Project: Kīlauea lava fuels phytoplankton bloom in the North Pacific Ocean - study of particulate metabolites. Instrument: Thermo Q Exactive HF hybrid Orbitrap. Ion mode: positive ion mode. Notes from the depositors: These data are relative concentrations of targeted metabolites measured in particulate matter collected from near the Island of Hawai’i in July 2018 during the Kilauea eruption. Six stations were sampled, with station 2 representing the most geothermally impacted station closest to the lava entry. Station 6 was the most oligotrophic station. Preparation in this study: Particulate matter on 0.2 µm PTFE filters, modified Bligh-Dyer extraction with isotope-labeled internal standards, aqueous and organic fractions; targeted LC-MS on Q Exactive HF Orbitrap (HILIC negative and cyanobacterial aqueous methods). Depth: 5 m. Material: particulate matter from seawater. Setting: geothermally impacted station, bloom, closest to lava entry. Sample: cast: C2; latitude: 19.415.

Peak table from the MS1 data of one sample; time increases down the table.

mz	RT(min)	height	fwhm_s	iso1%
331.2033	10.00	9.0e4	8	-
274.0354	10.00	4.4e4	5	-
160.0304	10.01	4.7e4	7	-
344.8094	10.03	4.2e4	54	-
494.8116	10.03	3.7e4	16	-
111.0205	10.04	8.7e5	4	-
302.3052	10.04	2.0e5	4	22
102.0423	10.04	4.9e4	7	-
315.1954	10.04	9.7e4	3	-
112.5198	10.04	4.0e4	4	-
358.1688	10.05	6.2e4	3	-
222.5802	10.05	5.7e4	4	-
107.0494	10.05	4.8e4	3	-
200.1014	10.05	4.8e4	2	-
102.0917	10.06	8.7e4	9	-
141.9834	10.06	6.9e4	2	-
363.1477	10.06	5.2e4	2	-
404.1743	10.06	5.2e4	3	-
157.9873	10.06	3.8e4	134	-
111.0205	10.07	7.3e5	1	-
222.5820	10.07	6.7e4	16	-
149.0233	10.08	6.9e5	4	9
190.0498	10.08	1.1e5	3	-
131.0350	10.08	4.7e4	3	-
199.9879	10.09	7.5e5	4	-
279.1591	10.09	2.6e5	3	22
141.9835	10.09	7.9e4	5	-
167.0338	10.09	5.3e4	2	-
99.0140	10.10	5.3e4	5	-
385.1907	10.10	4.6e4	3	-
132.0352	10.10	8.2e4	9	-
170.4693	10.11	5.1e4	4	-
303.8836	10.11	8.9e4	3	-
190.9825	10.11	3.8e4	2	-
269.2110	10.12	8.4e5	3	17
155.1066	10.12	2.9e5	3	12
223.2055	10.12	2.1e5	3	27
291.1929	10.12	6.0e4	3	-
140.9512	10.12	6.0e4	6	-
266.8842	10.12	5.7e4	248	-
215.6225	10.12	4.9e4	3	-
494.8116	10.12	3.9e4	6	-
251.2004	10.13	1.8e5	3	25
95.0496	10.13	1.5e5	4	-
151.0051	10.13	4.7e4	66	-
188.5633	10.13	1.9e5	13	-
349.2139	10.13	1.6e5	3	17
331.2032	10.14	1.3e5	3	19
124.0413	10.14	9.8e4	26	-
371.1957	10.14	5.8e4	2	-
111.5379	10.14	5.7e4	8	-
156.9905	10.15	2.6e5	1	-
222.5828	10.15	6.0e4	8	-
351.2109	10.15	6.0e4	3	-
333.2004	10.15	4.7e4	3	-
95.0496	10.16	1.6e5	3	-
141.9835	10.17	6.2e4	7	-
99.0140	10.17	4.2e4	4	-
131.0350	10.18	4.9e4	10	-
111.0235	10.18	4.7e4	6	-
111.5379	10.19	5.8e4	2	-
102.0423	10.19	4.9e4	11	-
156.9906	10.20	3.0e5	4	-
258.2791	10.20	1.4e5	3	-
102.0916	10.20	7.1e4	2	-
114.0174	10.20	4.4e4	15	-
95.0496	10.21	1.4e5	3	-
169.0087	10.21	5.8e4	7	-
331.2033	10.21	1.3e5	3	15
349.2139	10.21	1.2e5	3	24
307.2267	10.21	8.2e4	3	-
295.2266	10.21	6.4e4	9	-
366.2406	10.22	1.5e5	3	23
371.1960	10.22	6.5e4	3	-
277.2162	10.22	5.6e4	3	-
253.1434	10.22	5.0e4	3	-
199.9879	10.22	7.4e5	9	-
325.2372	10.22	1.6e5	3	26
102.0916	10.22	7.4e4	1	-
156.9906	10.23	2.3e5	4	-
165.0546	10.25	6.8e4	3	-
147.0440	10.25	1.4e5	3	-
259.1692	10.25	7.5e4	3	-
102.0916	10.25	6.5e4	2	-
99.0140	10.25	4.4e4	3	-
221.1171	10.26	2.8e5	3	16
188.5634	10.26	1.8e5	7	-
219.6069	10.26	5.2e4	3	-
240.1201	10.26	4.4e4	3	-
111.0205	10.26	7.3e5	5	-
203.1066	10.26	5.2e4	3	-
335.8597	10.26	4.3e4	6	-
198.0170	10.27	4.5e4	4	-
94.5460	10.27	1.9e5	24	-
102.0916	10.28	6.3e4	2	-
90.0088	10.28	3.8e4	3	-
141.9835	10.29	5.3e4	2	-
156.9906	10.29	2.5e5	1	-
399.2506	10.29	1.5e5	3	22
209.0365	10.29	5.1e4	179	-
131.0350	10.30	5.0e4	4	-
141.9835	10.32	5.5e4	4	-
94.5467	10.32	1.5e5	20	-
322.2951	10.33	7.1e4	3	-
102.0424	10.33	5.6e4	8	-
261.2424	10.33	5.2e4	3	-
305.2685	10.33	4.4e4	4	-
129.5550	10.33	7.4e4	26	-
327.2505	10.33	3.9e4	4	-
102.0917	10.34	8.1e4	5	-
111.0204	10.35	7.0e5	3	-
102.0425	10.35	6.8e4	13	-
199.9879	10.35	7.3e5	9	-
169.0087	10.35	5.6e4	8	-
529.2798	10.35	4.9e4	3	-
343.1539	10.35	4.9e4	3	-
156.9840	10.36	7.5e5	653	-
163.0753	10.36	9.3e4	4	-
156.9906	10.37	2.5e5	6	-
301.2161	10.37	6.4e4	4	-
111.5379	10.37	4.9e4	9	-
94.5463	10.38	1.7e5	3	-
312.2532	10.38	5.4e4	3	-
293.1746	10.39	8.4e4	4	29
102.0259	10.39	5.6e4	13	-
244.9572	10.40	9.0e4	2	-
141.9835	10.40	8.3e4	12	-
246.9543	10.40	6.7e4	2	-
198.0171	10.40	5.5e4	6	-
254.9860	10.40	5.5e4	5	-
95.0495	10.40	1.4e5	2	-
111.5222	10.40	8.0e4	9	-
170.4692	10.40	6.3e4	2	-
303.8836	10.40	6.1e4	3	-
226.9911	10.40	4.8e4	2	-
111.0205	10.41	8.9e5	2	-
188.5633	10.41	2.1e5	4	-
209.0767	10.41	1.0e5	15	-
292.9592	10.41	5.0e4	120	-
271.2267	10.41	9.3e4	5	-
111.0205	10.43	7.4e5	3	-
99.0141	10.43	4.7e4	7	-
133.5300	10.43	3.9e4	10	-
94.5460	10.44	1.8e5	8	-
90.0088	10.44	4.1e4	8	-
319.9366	10.45	4.1e4	6	-
156.9906	10.46	2.4e5	3	-
316.3210	10.46	8.5e4	5	25
131.0350	10.46	5.8e4	3	-
169.0086	10.46	5.5e4	2	-
160.0303	10.46	4.4e4	4	-
249.1848	10.47	2.1e5	3	16
198.0169	10.47	4.7e4	1	-
199.9879	10.47	7.5e5	5	-
276.9131	10.47	1.6e5	442	-
288.9388	10.47	6.3e4	185	-
156.9906	10.49	2.2e5	3	-
242.2841	10.50	2.5e5	4	19
102.0916	10.50	7.2e4	3	-
222.5828	10.50	5.7e4	7	-
235.1692	10.51	4.9e5	3	18
321.2423	10.51	3.3e5	4	24
102.0258	10.51	6.3e4	6	-
169.0086	10.52	6.1e4	3	-
188.5633	10.53	1.8e5	11	-
181.0477	10.53	1.6e5	258	-
198.0171	10.53	4.4e4	2	-
99.0141	10.53	4.3e4	6	-
90.0087	10.53	3.8e4	4	-
156.9906	10.54	2.5e5	4	-
316.3210	10.54	2.5e5	3	-
124.0413	10.55	9.9e4	42	-
222.5808	10.55	5.9e4	4	-
131.0350	10.55	4.5e4	5	-
94.5461	10.56	1.8e5	12	-
111.5411	10.57	3.1e5	189	-
327.0780	10.57	4.3e5	3	21
326.1965	10.58	5.9e4	3	-
183.9449	10.58	4.1e4	10	-
111.5380	10.58	4.7e4	10	-
342.8122	10.59	6.7e4	181	-
141.9835	10.61	6.5e4	4	-
201.0109	10.62	6.1e4	240	-
316.3210	10.62	2.3e5	3	20
321.2423	10.63	2.8e5	3	22
102.0422	10.63	4.9e4	9	-
95.0496	10.64	1.1e5	3	-
111.0205	10.65	7.5e5	6	-
188.5633	10.65	1.6e5	5	-
169.0086	10.65	4.9e4	3	-
199.9879	10.66	7.0e5	52	-
102.0916	10.66	7.1e4	3	-
131.0350	10.66	4.3e4	5	-
361.1838	10.66	3.9e4	7	-
156.9906	10.67	2.3e5	5	-
141.9835	10.67	7.1e4	4	-
388.2118	10.67	6.8e4	6	-
344.1573	10.67	6.1e4	6	-
111.0205	10.68	7.6e5	9	-
200.9912	10.68	4.4e4	15	-
163.0753	10.68	5.3e5	7	12
279.1591	10.68	2.1e5	8	-
365.1360	10.68	1.6e5	7	24
183.9885	10.68	5.7e4	21	-
343.1540	10.69	2.4e5	7	-
102.0916	10.69	7.2e4	3	-
360.1805	10.69	1.6e5	6	-
105.0339	10.69	7.7e4	8	-
94.5464	10.70	1.7e5	12	-
156.9906	10.72	2.2e5	2	-
277.1799	10.72	8.2e4	4	-
280.1624	10.73	5.1e4	7	-
475.2974	10.75	5.0e4	3	-
102.0259	10.75	5.6e4	15	-
156.9906	10.76	2.1e5	2	-
336.3107	10.76	5.0e4	4	-
188.5634	10.77	1.4e5	3	-
141.9835	10.77	5.6e4	7	-
131.0350	10.77	4.7e4	6	-
113.5176	10.77	3.8e4	8	-
169.0087	10.78	5.8e4	24	-
275.2581	10.78	4.7e4	4	-
103.0344	10.78	4.2e4	24	-
156.9906	10.78	1.9e5	1	-
188.5633	10.80	1.4e5	2	-
222.5806	10.80	5.9e4	3	-
95.0496	10.81	1.1e5	3	-
111.0205	10.81	7.1e5	10	-
154.0049	10.81	6.9e4	164	-
111.5375	10.81	3.8e4	8	-
156.9906	10.82	2.1e5	2	-
131.0350	10.82	3.9e4	3	-
111.0205	10.83	7.2e5	1	-
102.0429	10.83	4.6e4	3	-
209.0767	10.83	7.0e4	11	-
95.0495	10.84	1.3e5	2	-
102.0917	10.84	7.7e4	8	-
274.0895	10.84	4.1e4	2	-
156.9906	10.84	2.1e5	1	-
188.5633	10.84	1.8e5	3	-
141.9835	10.85	5.9e4	7	-
222.5825	10.85	5.6e4	5	-
102.0917	10.87	8.0e4	6	-
156.9906	10.87	2.1e5	4	-
188.5633	10.87	1.7e5	4	-
129.0404	10.87	4.6e4	220	-
389.1115	10.88	3.9e4	2	-
94.5460	10.89	1.8e5	16	-
102.0261	10.89	5.3e4	11	-
209.0767	10.89	9.1e4	13	-
111.5380	10.92	4.7e4	6	-
99.0141	10.92	3.9e4	10	-
200.9911	10.93	3.7e4	3	-
188.5634	10.93	1.6e5	2	-
232.1696	10.93	4.7e4	3	-
156.9906	10.95	2.0e5	3	-
358.2013	10.96	1.8e5	4	27
335.1253	10.96	1.8e5	4	19
188.5633	10.96	1.6e5	2	-
397.0960	10.96	5.1e4	3	-
91.0547	10.97	6.3e5	3	8
205.0860	10.97	1.8e5	3	19
343.0966	10.97	5.7e4	3	-
121.0286	10.97	4.4e4	3	-
190.0499	10.97	2.3e5	4	10
102.0916	10.97	7.0e4	2	-
438.3791	10.97	5.2e4	4	-
131.0350	10.97	4.5e4	12	-
111.0205	10.98	6.4e5	1	-
123.0405	10.98	6.1e5	6	-
209.0427	10.98	2.7e5	473	-
222.5812	10.98	6.1e4	8	-
167.5484	10.98	5.7e4	9	-
158.9810	10.99	2.3e5	652	-
554.2567	10.99	6.8e4	7	31
394.3528	11.00	6.1e4	5	-
102.0917	11.01	8.1e4	7	-
355.2819	11.01	4.4e4	5	-
350.3265	11.02	5.5e4	6	-
519.2195	11.02	5.2e4	6	-
214.9861	11.02	6.9e4	26	-
311.9047	11.02	4.7e4	83	-
307.9108	11.03	1.2e5	301	-
309.9078	11.03	1.2e5	269	-
183.9885	11.03	5.1e4	10	-
156.9906	11.03	3.1e5	6	-
141.9836	11.03	8.2e4	31	-
111.5222	11.03	7.4e4	5	-
200.9911	11.04	3.9e4	5	-
95.0496	11.05	1.0e5	3	-
123.0405	11.06	5.5e5	6	-
94.5461	11.06	1.5e5	4	-
102.0422	11.06	6.5e4	5	-
122.5577	11.06	3.7e4	5	-
330.3366	11.07	1.1e5	3	21
326.8399	11.07	1.0e5	275	-
111.5380	11.07	4.3e4	14	-
131.0351	11.08	4.7e4	5	-
156.9906	11.09	1.8e5	2	-
94.5464	11.09	1.4e5	6	-
222.5805	11.10	6.0e4	6	-
103.0344	11.10	4.0e4	15	-
95.0496	11.10	1.1e5	3	-
90.0087	11.10	4.3e4	2	-
111.0205	11.11	7.6e5	5	-
303.8838	11.12	7.5e4	2	-
167.5484	11.12	5.8e4	6	-
156.9906	11.13	1.9e5	3	-
94.5466	11.13	1.6e5	5	-
147.0308	11.14	3.7e5	280	-
188.5634	11.14	1.4e5	6	-
131.0350	11.14	4.8e4	3	-
124.0413	11.15	7.2e4	8	-
169.0087	11.15	5.5e4	10	-
304.6903	11.15	4.0e4	12	-
95.0495	11.16	1.0e5	1	-
102.0917	11.16	7.7e4	5	-
188.5633	11.18	1.4e5	2	-
183.9885	11.19	5.1e4	27	-
143.5621	11.19	4.6e4	22	-
102.0917	11.20	7.7e4	4	-
102.0425	11.20	6.0e4	13	-
102.0423	11.20	5.6e4	15	-
349.2737	11.20	4.6e4	2	-
111.5380	11.20	3.8e4	6	-
222.5805	11.21	5.8e4	18	-
90.0088	11.21	3.9e4	4	-
111.0205	11.22	8.3e5	11	-
156.9906	11.22	2.0e5	3	-
95.0496	11.22	8.7e4	5	-
228.9331	11.22	4.5e4	3	-
328.8369	11.23	5.6e4	104	-
299.2581	11.25	5.9e4	7	-
188.5633	11.25	1.5e5	4	-
124.5437	11.26	4.3e5	423	-
95.0496	11.26	8.8e4	4	-
102.0916	11.26	8.0e4	3	-
123.5453	11.29	1.3e5	239	-
124.0413	11.29	8.4e4	12	-
228.9330	11.29	4.1e4	2	-
303.8837	11.30	8.4e4	3	-
102.0916	11.30	7.8e4	1	-
102.0262	11.30	5.5e4	9	-
170.4693	11.30	3.7e4	4	-
156.9906	11.30	2.9e5	10	-
198.0171	11.30	5.8e4	2	-
535.8383	11.30	5.0e4	4	-
494.8116	11.30	4.6e4	2	-
131.0350	11.31	4.5e4	3	-
188.5633	11.31	1.4e5	4	-
99.0141	11.32	4.0e4	9	-
111.0205	11.32	6.5e5	6	-
169.0087	11.32	4.8e4	7	-
452.3947	11.33	8.5e4	5	-
188.5634	11.34	1.3e5	5	-
317.9397	11.34	6.5e4	178	-
92.0374	11.35	3.1e5	180	9
209.9872	11.36	2.5e5	233	-
408.3684	11.36	1.6e5	4	27
131.0350	11.36	5.2e4	7	-
391.3417	11.37	5.9e4	6	-
413.3236	11.37	4.3e4	5	-
336.8686	11.38	3.9e4	84	-
324.8429	11.39	9.9e4	173	-
364.3421	11.39	8.5e4	4	26
103.9559	11.40	2.1e5	58	-
95.0496	11.40	9.5e4	5	-
202.0035	11.40	6.6e4	270	-
369.2976	11.40	4.8e4	5	-
156.9906	11.41	1.9e5	3	-
111.0229	11.41	4.1e4	4	-
222.5823	11.41	4.9e4	3	-
99.0140	11.41	3.8e4	2	-
195.0316	11.42	5.0e4	238	-
126.5422	11.42	5.0e4	47	-
188.5633	11.42	1.2e5	1	-
102.0425	11.44	5.2e4	15	-
214.9861	11.45	7.2e4	16	-
199.9880	11.45	6.2e5	4	-
156.9906	11.45	1.8e5	1	-
102.0916	11.46	7.3e4	2	-
124.0413	11.46	7.1e4	5	-
95.0495	11.47	8.4e4	3	-
131.0350	11.47	4.6e4	3	-
303.8837	11.48	1.0e5	3	-
209.0767	11.48	5.4e4	10	-
222.5824	11.48	5.2e4	3	-
494.8118	11.48	3.8e4	4	-
111.0205	11.48	6.5e5	6	-
94.5460	11.49	1.8e5	24	-
95.5460	11.49	3.7e4	6	-
169.0088	11.50	5.1e4	23	-
146.5186	11.50	4.5e4	42	-
331.2842	11.51	1.0e5	3	-
102.0917	11.51	8.3e4	7	-
90.0089	11.51	3.9e4	5	-
226.1458	11.51	9.0e4	3	-
313.2736	11.51	7.2e4	3	-
415.2367	11.51	5.5e4	3	-
111.5379	11.51	4.1e4	2	-
